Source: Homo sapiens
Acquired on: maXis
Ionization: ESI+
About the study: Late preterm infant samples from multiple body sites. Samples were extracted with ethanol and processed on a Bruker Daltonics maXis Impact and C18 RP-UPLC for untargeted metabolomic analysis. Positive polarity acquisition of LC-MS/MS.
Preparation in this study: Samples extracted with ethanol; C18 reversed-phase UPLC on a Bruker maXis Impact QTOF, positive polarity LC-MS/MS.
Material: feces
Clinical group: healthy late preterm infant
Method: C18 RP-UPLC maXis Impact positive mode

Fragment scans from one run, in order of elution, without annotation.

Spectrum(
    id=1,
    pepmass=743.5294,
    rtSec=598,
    peaks={117.092: 71, 175.133: 44, 184.073: 85, 186.125: 48, 233.180: 47, 380.251: 54, 409.266: 52, 438.292: 100, 447.291: 56, 467.306: 51, 505.334: 53, 525.354: 57, 554.375: 57, 554.875: 56, 563.374: 66, 621.415: 56, 679.460: 85, 737.498: 53}
)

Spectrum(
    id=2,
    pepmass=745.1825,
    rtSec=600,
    peaks={117.089: 10, 175.134: 5, 389.247: 7, 409.267: 9, 438.290: 7, 447.296: 7, 467.308: 8, 496.326: 10, 496.836: 8, 505.336: 6, 525.349: 11, 525.853: 5, 583.398: 5, 621.419: 5, 679.464: 7, 737.498: 6, 738.513: 5, 745.180: 100}
)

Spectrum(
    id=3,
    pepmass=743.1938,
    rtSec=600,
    peaks={117.090: 89, 175.134: 72, 215.146: 54, 313.197: 63, 380.248: 100, 389.253: 77, 409.266: 93, 438.284: 85, 438.791: 72, 447.293: 77, 467.307: 59, 467.814: 75, 505.337: 80, 525.357: 64, 554.372: 62, 583.393: 56, 679.458: 79, 737.500: 94}
)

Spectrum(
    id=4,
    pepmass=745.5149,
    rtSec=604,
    peaks={117.090: 8, 175.133: 8, 380.247: 9, 409.267: 17, 438.292: 11, 438.790: 9, 447.293: 12, 467.310: 13, 496.332: 13, 505.338: 8, 525.355: 13, 525.853: 9, 554.372: 9, 621.414: 9, 679.458: 13, 737.505: 9, 738.507: 8, 745.516: 100}
)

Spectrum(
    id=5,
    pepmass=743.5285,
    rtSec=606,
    peaks={117.091: 51, 175.132: 55, 186.125: 38, 371.242: 34, 380.242: 36, 389.253: 48, 409.268: 59, 438.287: 100, 447.294: 64, 467.314: 69, 496.329: 40, 505.334: 41, 525.354: 54, 554.378: 40, 563.375: 52, 621.420: 53, 679.461: 79, 737.504: 69}
)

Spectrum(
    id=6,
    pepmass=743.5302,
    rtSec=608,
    peaks={117.092: 100, 175.132: 53, 380.246: 79, 389.249: 62, 409.266: 82, 409.770: 57, 438.287: 91, 447.294: 69, 467.309: 100, 467.814: 55, 496.326: 70, 496.834: 55, 505.336: 64, 525.356: 47, 563.377: 51, 621.421: 53, 679.466: 79, 737.503: 66}
)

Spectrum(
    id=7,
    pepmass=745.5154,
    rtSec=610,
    peaks={117.091: 13, 175.133: 9, 380.247: 11, 389.250: 12, 409.267: 9, 409.770: 9, 438.287: 13, 447.293: 13, 467.309: 13, 496.330: 13, 505.333: 9, 525.350: 11, 554.375: 8, 563.379: 8, 621.421: 8, 679.462: 11, 737.504: 14, 745.517: 100}
)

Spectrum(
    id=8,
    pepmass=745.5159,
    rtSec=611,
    peaks={117.091: 12, 175.132: 12, 186.122: 7, 380.249: 7, 389.251: 9, 409.266: 14, 438.287: 14, 447.297: 10, 467.308: 14, 496.330: 11, 505.333: 9, 525.352: 12, 554.376: 8, 563.377: 8, 621.419: 7, 679.461: 10, 737.504: 12, 745.517: 100}
)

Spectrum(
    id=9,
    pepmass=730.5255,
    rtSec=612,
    peaks={87.044: 40, 99.080: 31, 108.086: 78, 115.075: 48, 117.091: 100, 137.107: 50, 157.122: 39, 166.128: 35, 175.132: 71, 186.125: 18, 215.146: 16, 233.173: 44, 389.253: 27, 447.293: 42, 505.334: 26, 563.375: 26, 621.421: 19, 679.459: 27}
)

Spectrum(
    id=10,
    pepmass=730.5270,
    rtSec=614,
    peaks={87.044: 21, 99.080: 37, 101.095: 13, 108.086: 100, 115.075: 30, 117.091: 86, 137.107: 54, 157.120: 33, 166.128: 24, 175.133: 60, 186.125: 21, 233.174: 51, 291.217: 18, 389.251: 21, 447.292: 20, 505.337: 19, 563.377: 26, 621.419: 20}
)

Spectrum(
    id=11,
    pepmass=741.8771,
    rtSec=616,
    peaks={117.090: 81, 380.248: 63, 389.250: 58, 409.268: 77, 438.290: 100, 438.793: 59, 447.292: 81, 467.309: 90, 467.811: 53, 496.331: 68, 496.832: 46, 505.334: 79, 525.353: 49, 525.850: 50, 563.374: 58, 621.415: 58, 679.459: 61, 737.505: 54}
)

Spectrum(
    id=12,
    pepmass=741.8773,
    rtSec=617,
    peaks={117.091: 74, 175.133: 53, 380.245: 61, 389.251: 69, 409.269: 84, 409.768: 48, 438.290: 100, 438.792: 58, 447.292: 90, 467.311: 94, 496.331: 80, 505.334: 63, 525.350: 77, 525.854: 47, 563.377: 59, 621.416: 54, 679.457: 69, 737.502: 94}
)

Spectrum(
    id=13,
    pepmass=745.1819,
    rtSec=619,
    peaks={117.091: 8, 175.132: 7, 186.123: 6, 380.244: 7, 389.252: 6, 409.265: 10, 438.289: 10, 447.292: 11, 467.307: 10, 496.331: 10, 505.331: 8, 525.349: 9, 563.376: 7, 621.417: 7, 679.462: 12, 737.501: 11, 738.508: 5, 745.181: 100}
)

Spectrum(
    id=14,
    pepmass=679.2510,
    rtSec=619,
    peaks={262.251: 5, 280.263: 6, 298.274: 3, 337.103: 49, 338.109: 10, 365.136: 100, 366.139: 18, 367.142: 4, 664.622: 8}
)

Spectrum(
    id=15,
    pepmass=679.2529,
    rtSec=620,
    peaks={262.254: 8, 280.264: 7, 298.273: 6, 337.105: 43, 338.108: 12, 365.136: 100, 366.139: 17, 367.145: 3, 646.615: 3, 664.627: 11, 665.628: 4}
)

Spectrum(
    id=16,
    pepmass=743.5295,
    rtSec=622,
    peaks={117.091: 100, 175.132: 70, 186.124: 52, 371.241: 45, 380.245: 47, 389.251: 45, 409.268: 76, 438.286: 74, 447.290: 73, 467.310: 79, 496.330: 65, 496.830: 47, 505.333: 58, 525.352: 60, 563.377: 60, 621.421: 59, 679.461: 62, 737.504: 69}
)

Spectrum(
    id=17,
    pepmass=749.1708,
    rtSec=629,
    peaks={99.081: 3, 108.085: 5, 115.075: 2, 117.091: 6, 137.105: 3, 174.074: 5, 175.131: 7, 447.295: 4, 539.270: 3, 563.376: 3, 679.458: 5, 737.498: 7, 744.855: 2, 745.181: 15, 745.515: 100, 745.852: 62, 746.184: 29, 746.517: 12}
)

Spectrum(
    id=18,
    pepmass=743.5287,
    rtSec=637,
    peaks={117.091: 87, 157.122: 53, 175.131: 87, 233.175: 51, 313.200: 47, 380.250: 60, 389.253: 88, 409.269: 75, 438.289: 64, 447.294: 100, 467.311: 77, 496.832: 59, 505.333: 66, 525.357: 60, 554.368: 57, 563.370: 67, 621.412: 74, 737.500: 58}
)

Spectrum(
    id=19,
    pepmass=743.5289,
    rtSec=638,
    peaks={99.081: 38, 108.085: 51, 117.091: 100, 175.134: 63, 233.175: 43, 380.248: 43, 389.249: 50, 438.290: 42, 447.291: 78, 467.308: 47, 505.331: 76, 525.350: 45, 525.858: 39, 554.378: 38, 563.382: 43, 621.419: 39, 679.456: 55, 737.501: 71}
)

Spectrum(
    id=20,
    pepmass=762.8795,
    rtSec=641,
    peaks={117.092: 100, 157.102: 48, 157.121: 48, 175.135: 47, 186.123: 71, 233.174: 45, 389.252: 49, 438.288: 72, 447.296: 73, 467.309: 63, 467.809: 46, 496.332: 72, 496.835: 55, 505.337: 73, 525.352: 42, 621.422: 47, 679.461: 67, 737.503: 82}
)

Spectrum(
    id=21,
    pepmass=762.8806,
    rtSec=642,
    peaks={117.092: 100, 175.133: 74, 186.125: 48, 233.174: 50, 380.247: 64, 409.267: 61, 438.289: 59, 447.294: 95, 467.307: 60, 467.812: 53, 496.331: 61, 505.337: 65, 525.351: 59, 563.377: 58, 583.397: 53, 621.419: 63, 679.464: 53, 737.505: 64}
)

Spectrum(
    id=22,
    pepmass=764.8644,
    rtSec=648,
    peaks={117.090: 15, 380.245: 14, 389.251: 12, 409.268: 22, 409.769: 12, 438.287: 20, 447.293: 12, 467.311: 21, 467.813: 11, 496.330: 18, 496.832: 11, 505.335: 14, 525.350: 14, 525.853: 11, 554.372: 13, 679.456: 16, 737.503: 16, 764.863: 100}
)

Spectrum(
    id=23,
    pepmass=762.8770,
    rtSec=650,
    peaks={117.091: 87, 175.133: 79, 186.125: 49, 233.175: 59, 389.250: 62, 409.267: 82, 438.288: 100, 438.792: 48, 447.293: 79, 467.311: 99, 496.329: 87, 505.338: 61, 525.351: 58, 554.372: 70, 563.376: 72, 621.420: 80, 679.464: 79, 737.503: 72}
)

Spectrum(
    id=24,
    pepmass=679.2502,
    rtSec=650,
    peaks={337.105: 46, 338.108: 7, 365.136: 100, 366.140: 23, 367.141: 5}
)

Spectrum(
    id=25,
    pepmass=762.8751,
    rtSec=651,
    peaks={117.091: 97, 175.133: 100, 233.175: 59, 380.246: 68, 389.249: 60, 409.266: 72, 438.291: 77, 447.290: 76, 467.311: 95, 496.329: 86, 496.827: 61, 505.331: 87, 525.348: 67, 554.373: 52, 563.374: 81, 621.417: 77, 679.464: 68, 737.498: 85}
)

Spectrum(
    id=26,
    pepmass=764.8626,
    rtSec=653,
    peaks={117.091: 20, 175.132: 11, 186.124: 12, 380.245: 10, 409.267: 18, 438.288: 21, 438.792: 12, 447.291: 19, 467.308: 22, 496.327: 14, 496.835: 11, 505.333: 14, 525.353: 14, 554.373: 12, 621.420: 15, 679.458: 14, 737.507: 13, 764.863: 100}
)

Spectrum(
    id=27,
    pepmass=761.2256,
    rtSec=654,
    peaks={117.090: 82, 175.133: 60, 380.247: 66, 389.252: 58, 409.266: 94, 438.290: 90, 447.293: 86, 467.308: 100, 496.331: 79, 496.830: 54, 505.334: 82, 525.352: 70, 554.372: 59, 563.373: 52, 612.417: 44, 621.423: 55, 679.462: 61, 737.501: 58}
)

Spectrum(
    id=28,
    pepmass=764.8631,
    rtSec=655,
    peaks={117.092: 10, 351.225: 10, 380.247: 12, 389.253: 11, 409.269: 15, 438.291: 23, 447.293: 14, 467.309: 22, 496.331: 16, 505.335: 10, 525.354: 15, 554.372: 12, 563.376: 12, 583.395: 10, 621.421: 12, 679.463: 16, 737.505: 14, 764.863: 100}
)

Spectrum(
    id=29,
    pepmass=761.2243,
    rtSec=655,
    peaks={117.091: 77, 175.134: 64, 380.247: 59, 389.252: 76, 409.267: 75, 438.287: 100, 438.791: 43, 447.293: 71, 467.309: 97, 496.332: 65, 505.332: 46, 525.352: 68, 525.852: 42, 554.370: 68, 563.374: 62, 621.421: 56, 679.460: 74, 737.502: 71}
)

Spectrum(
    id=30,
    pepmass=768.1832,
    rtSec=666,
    peaks={87.044: 2, 117.090: 3, 174.073: 3, 204.090: 3, 505.327: 2, 539.275: 2, 563.383: 3, 621.423: 2, 679.462: 3, 737.504: 3, 764.199: 14, 764.327: 2, 764.530: 100, 764.862: 100, 765.198: 62, 765.533: 21, 765.862: 10, 766.200: 3}
)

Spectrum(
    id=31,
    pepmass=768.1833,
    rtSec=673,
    peaks={108.085: 2, 175.132: 4, 232.115: 2, 233.173: 2, 261.134: 2, 423.192: 2, 447.297: 3, 597.313: 2, 679.462: 3, 764.191: 9, 764.445: 3, 764.529: 100, 764.863: 93, 765.197: 53, 765.352: 3, 765.536: 17, 765.864: 8, 766.220: 3}
)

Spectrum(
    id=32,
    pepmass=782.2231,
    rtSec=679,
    peaks={117.090: 36, 157.106: 37, 175.132: 45, 186.124: 38, 389.252: 43, 409.271: 51, 409.770: 32, 438.293: 37, 447.292: 55, 467.310: 100, 467.813: 45, 496.334: 54, 505.339: 44, 525.348: 46, 563.377: 41, 621.414: 41, 679.460: 49, 737.508: 61}
)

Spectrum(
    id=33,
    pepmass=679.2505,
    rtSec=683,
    peaks={282.281: 3, 337.106: 49, 338.108: 13, 339.108: 3, 365.136: 100, 366.140: 18, 367.141: 4, 495.268: 6, 551.327: 5, 607.385: 3, 608.396: 2, 663.458: 5}
)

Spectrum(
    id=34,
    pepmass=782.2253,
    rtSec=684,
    peaks={117.091: 74, 175.131: 65, 186.124: 100, 233.175: 56, 409.269: 50, 438.286: 99, 447.295: 98, 467.309: 86, 496.332: 66, 496.832: 58, 505.333: 62, 525.354: 67, 554.374: 62, 563.375: 65, 621.415: 51, 641.434: 52, 679.460: 68, 737.500: 85}
)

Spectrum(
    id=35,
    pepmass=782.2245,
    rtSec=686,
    peaks={117.091: 85, 157.122: 81, 175.131: 46, 186.122: 55, 380.245: 56, 389.252: 66, 409.269: 47, 438.290: 100, 438.789: 48, 447.293: 75, 467.313: 70, 496.322: 60, 505.333: 55, 525.358: 75, 554.375: 80, 621.422: 67, 679.452: 66, 737.496: 59}
)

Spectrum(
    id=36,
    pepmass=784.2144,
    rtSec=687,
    peaks={117.092: 17, 389.249: 11, 409.270: 12, 438.286: 17, 438.792: 15, 447.291: 9, 467.311: 26, 496.330: 19, 496.831: 14, 505.341: 12, 525.354: 25, 525.853: 16, 554.370: 20, 583.896: 13, 621.416: 12, 679.457: 13, 737.510: 14, 784.210: 100}
)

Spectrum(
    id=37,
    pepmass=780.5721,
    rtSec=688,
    peaks={117.091: 59, 175.132: 78, 351.225: 46, 380.243: 94, 389.253: 52, 409.269: 67, 438.287: 100, 438.789: 44, 447.289: 73, 467.307: 96, 467.812: 70, 496.327: 90, 496.832: 53, 525.351: 87, 554.376: 65, 621.418: 56, 679.458: 44, 737.500: 47}
)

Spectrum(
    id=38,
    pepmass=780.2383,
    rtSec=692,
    peaks={117.092: 69, 175.132: 64, 380.245: 75, 409.270: 68, 438.287: 80, 438.786: 54, 447.293: 65, 467.311: 76, 496.331: 87, 505.334: 71, 525.351: 100, 525.852: 57, 554.371: 66, 563.380: 49, 583.898: 50, 621.414: 48, 679.464: 52, 737.503: 57}
)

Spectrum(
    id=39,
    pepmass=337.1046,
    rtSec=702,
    peaks={115.965: 8, 133.974: 5, 335.185: 20, 337.106: 100}
)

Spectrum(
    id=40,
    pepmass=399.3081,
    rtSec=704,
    peaks={115.964: 11, 116.973: 5, 188.024: 5, 218.034: 5, 244.077: 5, 264.271: 8, 399.310: 100}
)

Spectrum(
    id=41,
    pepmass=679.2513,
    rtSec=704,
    peaks={115.961: 3, 252.267: 3, 264.270: 36, 265.271: 5, 266.280: 3, 282.282: 6, 337.104: 53, 338.107: 13, 365.135: 100, 366.141: 23, 367.138: 5, 466.328: 2, 630.611: 2}
)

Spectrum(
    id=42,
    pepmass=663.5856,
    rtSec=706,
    peaks={115.965: 7, 202.036: 5, 252.270: 17, 264.269: 100, 265.275: 14, 282.280: 24, 464.321: 5, 604.613: 5, 630.621: 6, 663.595: 8}
)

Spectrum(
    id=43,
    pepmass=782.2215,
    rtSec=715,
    peaks={186.127: 45, 380.246: 80, 389.250: 44, 409.269: 95, 438.289: 79, 447.298: 78, 467.313: 100, 467.813: 54, 496.329: 84, 496.831: 43, 505.337: 56, 525.351: 58, 525.859: 44, 554.372: 52, 563.377: 45, 621.418: 44, 679.466: 64, 737.503: 77}
)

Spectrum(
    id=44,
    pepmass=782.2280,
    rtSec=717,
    peaks={99.081: 57, 117.091: 73, 175.132: 49, 186.123: 50, 215.144: 44, 409.266: 77, 438.292: 100, 447.291: 98, 467.311: 96, 467.807: 62, 496.331: 76, 505.336: 59, 506.336: 36, 525.357: 67, 525.856: 45, 554.380: 46, 583.394: 59, 737.495: 72}
)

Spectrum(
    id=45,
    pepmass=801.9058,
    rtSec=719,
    peaks={99.080: 36, 175.133: 78, 233.174: 37, 389.249: 50, 409.265: 64, 438.287: 85, 447.294: 48, 467.307: 100, 468.314: 50, 496.329: 41, 505.334: 44, 525.351: 80, 554.395: 32, 554.866: 39, 563.375: 65, 583.388: 36, 612.411: 37, 679.451: 28}
)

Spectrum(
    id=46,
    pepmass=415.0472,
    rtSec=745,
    peaks={84.959: 3, 105.034: 36, 148.993: 2, 149.060: 100, 150.063: 9, 150.984: 8, 168.993: 3, 194.974: 4, 195.009: 8, 212.987: 10, 230.996: 6, 239.001: 23, 265.014: 5, 283.026: 32, 284.026: 6, 371.048: 3, 415.046: 3}
)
